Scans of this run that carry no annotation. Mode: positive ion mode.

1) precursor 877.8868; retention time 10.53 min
{"peakList": [[265.2529,53],[575.5039,181],[576.5070,299],[577.5173,779],[578.5204,999],[579.5336,174],[580.5356,263],[603.5332,589],[604.5373,873],[606.5502,66],[860.7799,166],[875.0021,45]]}

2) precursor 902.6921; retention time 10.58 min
{"peakList": [[263.2376,43],[575.5046,59],[577.5198,111],[601.5186,768],[603.5333,999],[605.5488,698],[629.5510,156],[885.7914,253]]}

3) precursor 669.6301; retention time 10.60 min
{"peakList": [[369.3527,230],[370.3562,800],[371.3595,999],[372.3630,446],[669.6287,575]]}

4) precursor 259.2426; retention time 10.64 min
{"peakList": [[88.1110,31],[88.1149,79],[98.9754,321],[109.1040,48],[119.0887,31],[133.1007,98],[147.1200,137],[158.0123,748],[172.1243,30],[175.1456,51],[176.0855,31],[199.0338,80],[199.0433,47],[199.1439,33],[203.1835,55],[214.1546,56],[218.0702,76],[224.1281,35],[242.1019,60],[242.1513,84],[259.2438,999]]}

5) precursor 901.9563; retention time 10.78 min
{"peakList": [[577.5309,73],[578.5211,93],[579.5378,91],[580.5347,51],[600.5084,51],[601.5193,462],[602.5259,999],[602.6223,518],[603.5361,160],[603.5536,88],[604.5385,610],[605.5457,73],[628.5385,112],[786.6084,124],[884.7731,185],[884.9020,63]]}

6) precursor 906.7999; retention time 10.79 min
{"peakList": [[577.5203,536],[603.5320,180],[604.5391,375],[605.5447,765],[606.5552,663],[607.5616,999],[608.5662,180],[609.5745,153],[632.5719,55],[633.5827,422],[889.8160,59]]}

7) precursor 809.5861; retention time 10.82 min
{"peakList": [[184.0739,60],[321.2117,71],[369.3517,306],[381.2349,104],[626.5193,32],[749.5777,753],[809.5930,999]]}

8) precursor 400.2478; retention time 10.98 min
{"peakList": [[88.0770,161],[88.1137,999],[147.1087,69],[271.1514,75],[383.2784,163],[383.3701,643],[400.2455,487]]}

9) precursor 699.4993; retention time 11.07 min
{"peakList": [[579.5385,174],[601.5189,242],[699.4952,999]]}

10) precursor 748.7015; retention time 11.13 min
{"peakList": [[55.0572,14],[100.1128,177],[184.0739,52],[189.1571,9],[233.2289,10],[243.2066,7],[313.2797,8],[319.1960,34],[369.3575,32],[370.3684,12],[371.3653,9],[397.3886,9],[607.5153,12],[607.5560,12],[629.5360,25],[629.5467,44],[647.5416,16],[713.6418,21],[713.7418,13],[731.6066,17],[731.6333,8],[731.7631,8],[731.7914,30],[748.6995,999]]}

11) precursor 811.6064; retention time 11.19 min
{"peakList": [[184.0736,126],[185.0758,12],[323.2269,6],[369.3528,86],[383.2481,20],[628.5394,13],[751.4866,5],[751.5917,113],[811.6064,999]]}

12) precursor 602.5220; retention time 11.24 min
{"peakList": [[88.0776,21],[88.1131,396],[602.5185,999]]}

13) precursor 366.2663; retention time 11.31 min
{"peakList": [[88.1123,795],[201.0464,100],[223.1088,45],[279.0934,999],[331.2506,47]]}

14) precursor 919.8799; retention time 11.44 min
{"peakList": [[547.4691,17],[575.4976,25],[575.5190,17],[576.5010,47],[577.5259,15],[604.5325,21],[619.6025,33],[620.6036,100],[621.6167,134],[622.6215,243],[645.6149,110],[646.6210,336],[647.6349,28],[648.6382,47],[673.6547,28],[674.6508,59],[778.6008,15],[824.4969,15],[837.6760,49],[837.7040,26],[859.5930,43],[859.7242,22],[859.7761,23],[877.7146,27],[902.8630,41],[902.8967,24],[902.9504,16],[919.8770,999]]}

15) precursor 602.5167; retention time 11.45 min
{"peakList": [[88.0772,86],[88.1139,514],[515.3021,43],[525.2079,32],[602.5179,999]]}

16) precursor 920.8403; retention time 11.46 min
{"peakList": [[369.3523,59],[623.5758,887],[647.5764,176],[920.8463,999]]}

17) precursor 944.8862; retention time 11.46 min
{"peakList": [[88.1140,13],[369.3489,13],[573.4874,34],[577.5189,75],[601.5270,59],[603.5360,15],[621.6130,27],[643.6037,17],[645.6221,175],[647.5607,22],[647.6327,216],[649.6479,50],[671.6321,150],[673.6412,84],[927.7955,18],[927.8651,63],[927.9104,14],[944.8775,999]]}

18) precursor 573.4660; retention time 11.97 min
{"peakList": [[59.0640,193],[88.1110,22],[182.1915,28],[252.9865,45],[253.9886,40],[288.9747,15],[294.2240,16],[407.2169,28],[414.2695,35],[415.2698,37],[437.2019,19],[453.1684,24],[453.1935,27],[455.2242,15],[455.2394,29],[457.2065,19],[459.2126,34],[474.2692,25],[486.2875,15],[512.9780,15],[513.1801,82],[513.2366,28],[522.2973,29],[538.3265,47],[553.1971,16],[556.3501,24],[556.3810,38],[573.4661,999]]}

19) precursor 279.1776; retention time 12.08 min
{"peakList": [[88.1132,112],[98.9763,996],[121.0284,40],[149.0229,999],[158.0123,56],[158.9967,485],[159.0328,709],[173.0507,42],[201.0468,416],[205.0864,108],[219.0546,223],[219.0908,207]]}

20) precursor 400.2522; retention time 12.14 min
{"peakList": [[74.0978,49],[88.0766,81],[88.1133,999],[383.2805,41],[400.2496,665]]}

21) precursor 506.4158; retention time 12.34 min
{"peakList": [[88.1135,162],[116.1440,999],[506.4199,356]]}

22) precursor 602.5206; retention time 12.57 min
{"peakList": [[88.0766,64],[88.1132,292],[525.2159,34],[602.5132,999]]}

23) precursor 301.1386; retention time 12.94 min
{"peakList": [[88.1128,74],[180.9786,999],[214.1550,163],[222.9066,74],[240.9193,66],[241.0363,159],[284.1810,86],[301.1428,660]]}

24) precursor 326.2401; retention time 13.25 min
{"peakList": [[88.0786,56],[88.1129,999],[89.1167,56],[100.1135,52],[127.0861,40],[171.1137,44],[181.0153,49],[224.1084,42],[225.1214,57],[225.1577,43],[239.1464,125],[241.1935,48],[243.1738,48],[265.9575,54],[265.9888,132],[267.1440,49],[284.1648,52],[284.1980,52],[309.1662,70],[309.2269,228]]}

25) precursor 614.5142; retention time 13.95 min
{"peakList": [[83.0871,13],[100.1125,212],[252.9851,11],[266.9995,16],[281.0136,54],[295.0310,19],[309.0419,12],[549.3241,12],[563.3429,63],[579.3784,82],[579.5450,9],[597.3799,23],[597.4587,23],[614.5170,999]]}

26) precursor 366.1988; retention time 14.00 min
{"peakList": [[88.1133,519],[201.0468,109],[223.1097,41],[279.0935,999],[366.2009,375]]}

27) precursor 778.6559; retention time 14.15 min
{"peakList": [[116.1438,83],[221.0475,181],[461.2927,74],[473.3298,311],[725.6132,103],[743.6226,998],[761.6335,132],[778.6572,999]]}

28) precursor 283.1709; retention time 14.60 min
{"peakList": [[88.1135,156],[96.9528,101],[102.9688,420],[114.9615,999],[127.0848,83],[139.0115,62],[162.9886,252],[163.0244,376],[171.0237,345],[180.9776,80],[181.0592,77],[182.0814,151],[196.1440,349],[198.1602,77],[199.1392,60],[200.1463,64],[222.9681,234],[223.0468,149],[223.0829,117],[223.1060,185],[223.1432,114],[224.1072,78],[224.1436,71],[227.0858,279],[238.9757,132],[241.1605,74],[265.2087,101],[266.1540,85]]}

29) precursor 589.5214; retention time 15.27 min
{"peakList": [[59.0636,226],[74.0966,52],[88.1118,11],[506.2831,21],[529.2574,96],[589.5283,999]]}

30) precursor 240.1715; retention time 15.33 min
{"peakList": [[84.0819,70],[85.0409,493],[127.0863,999],[149.0243,69],[153.1003,50],[180.9772,209],[195.1218,41],[198.0895,131],[198.1238,93],[223.1172,50],[223.1531,43],[240.1698,337]]}

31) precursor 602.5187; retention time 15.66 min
{"peakList": [[88.0769,257],[88.1133,999],[525.2247,56]]}

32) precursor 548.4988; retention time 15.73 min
{"peakList": [[107.0490,163],[149.0595,396],[163.1125,66],[167.0702,194],[419.3525,839],[475.4149,999],[531.4748,153],[548.5037,985]]}

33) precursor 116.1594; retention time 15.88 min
{"peakList": [[58.0682,163],[72.0827,131],[74.0984,999]]}

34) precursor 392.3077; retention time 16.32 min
{"peakList": [[149.0232,999],[150.0264,514],[167.0338,132],[168.0369,69],[279.1589,43],[280.1626,77]]}

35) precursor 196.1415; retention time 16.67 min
{"peakList": [[69.9634,127],[71.9423,83],[89.1171,46],[112.0512,244],[113.9512,985],[137.1066,71],[154.0610,41],[154.0980,304],[154.9772,999],[179.0966,72],[196.1439,794]]}

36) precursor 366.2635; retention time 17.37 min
{"peakList": [[88.1134,563],[201.0462,110],[223.1093,51],[279.0930,999],[366.2603,248]]}

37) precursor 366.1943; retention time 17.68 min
{"peakList": [[88.1129,446],[201.0461,109],[279.0933,999]]}

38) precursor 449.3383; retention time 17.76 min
{"peakList": [[59.0630,513],[350.3399,23],[449.3390,999]]}

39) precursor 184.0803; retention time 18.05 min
{"peakList": [[59.0644,146],[82.9989,999],[83.0107,148],[84.0835,505],[85.0461,50],[101.0085,449],[101.1086,702],[124.0248,693],[137.0829,127],[143.0130,97],[143.0573,567],[161.0670,69],[184.0792,562]]}

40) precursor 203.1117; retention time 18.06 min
{"peakList": [[82.9983,769],[98.1061,51],[101.0079,748],[101.9483,52],[111.0036,54],[143.0201,317],[143.0552,999],[161.0660,130],[161.1011,43],[161.9648,65],[203.1080,631]]}

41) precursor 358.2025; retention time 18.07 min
{"peakList": [[88.1144,42],[229.0421,42],[256.9641,551],[341.0949,999],[358.1993,126]]}

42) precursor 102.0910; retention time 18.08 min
{"peakList": [[58.0678,122],[60.0477,999],[60.0838,222],[74.0994,77],[102.0930,787]]}

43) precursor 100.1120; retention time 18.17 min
{"peakList": [[53.0422,42],[55.0578,999],[83.0875,730],[100.1139,635]]}

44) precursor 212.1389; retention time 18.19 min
{"peakList": [[58.0681,61],[83.0542,45],[83.0895,37],[84.0829,225],[85.0428,53],[89.0619,150],[102.0959,41],[111.0831,34],[113.0697,61],[125.0683,37],[127.0849,92],[128.0446,326],[129.1381,151],[133.0886,151],[143.1203,39],[151.0925,80],[153.0253,71],[153.1021,86],[154.0414,41],[168.1562,42],[170.0897,290],[170.1235,181],[170.1382,43],[177.1156,109],[195.0671,46],[195.1237,690],[197.0889,46],[212.1397,999]]}

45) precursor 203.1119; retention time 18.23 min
{"peakList": [[82.9995,999],[101.0093,724],[101.9485,51],[101.9749,56],[102.9679,43],[111.0045,76],[128.9567,44],[143.0195,262],[143.0335,51],[143.0563,864],[161.0964,58],[203.1114,300]]}

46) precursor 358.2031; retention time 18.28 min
{"peakList": [[98.9754,56],[256.9644,999],[341.0938,684],[358.2032,133]]}

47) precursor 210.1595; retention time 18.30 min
{"peakList": [[59.0506,120],[82.0698,44],[85.0400,45],[95.9650,36],[109.0402,127],[117.0893,40],[126.0670,815],[127.9525,55],[150.1104,75],[151.0837,175],[164.1102,62],[167.1217,63],[168.0710,47],[168.0824,79],[168.1147,701],[193.1308,153],[193.1456,288],[194.0924,68],[210.1622,999]]}

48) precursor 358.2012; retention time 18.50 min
{"peakList": [[98.9748,50],[256.9635,999],[341.0928,830],[358.2004,111]]}

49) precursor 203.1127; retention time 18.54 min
{"peakList": [[82.9987,985],[101.0088,725],[101.9740,54],[102.9567,42],[125.0165,66],[143.0160,185],[143.0269,67],[143.0551,999],[161.0959,115],[162.0061,119],[185.0815,57],[186.1109,45],[203.1139,385]]}

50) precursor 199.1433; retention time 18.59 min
{"peakList": [[54.9887,55],[56.9678,39],[57.9386,35],[71.9540,44],[73.0391,34],[84.0795,44],[87.0572,36],[97.9920,72],[98.9614,118],[98.9762,714],[113.9872,54],[115.0526,59],[116.9482,84],[126.9673,31],[129.1006,47],[138.9675,83],[139.0143,32],[139.0855,52],[140.0010,143],[140.0381,54],[157.0973,286],[157.1302,45],[157.9740,474],[158.0118,477],[158.0519,32],[180.9760,99],[181.0209,71],[199.1439,999]]}

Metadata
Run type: pooled QC
Method: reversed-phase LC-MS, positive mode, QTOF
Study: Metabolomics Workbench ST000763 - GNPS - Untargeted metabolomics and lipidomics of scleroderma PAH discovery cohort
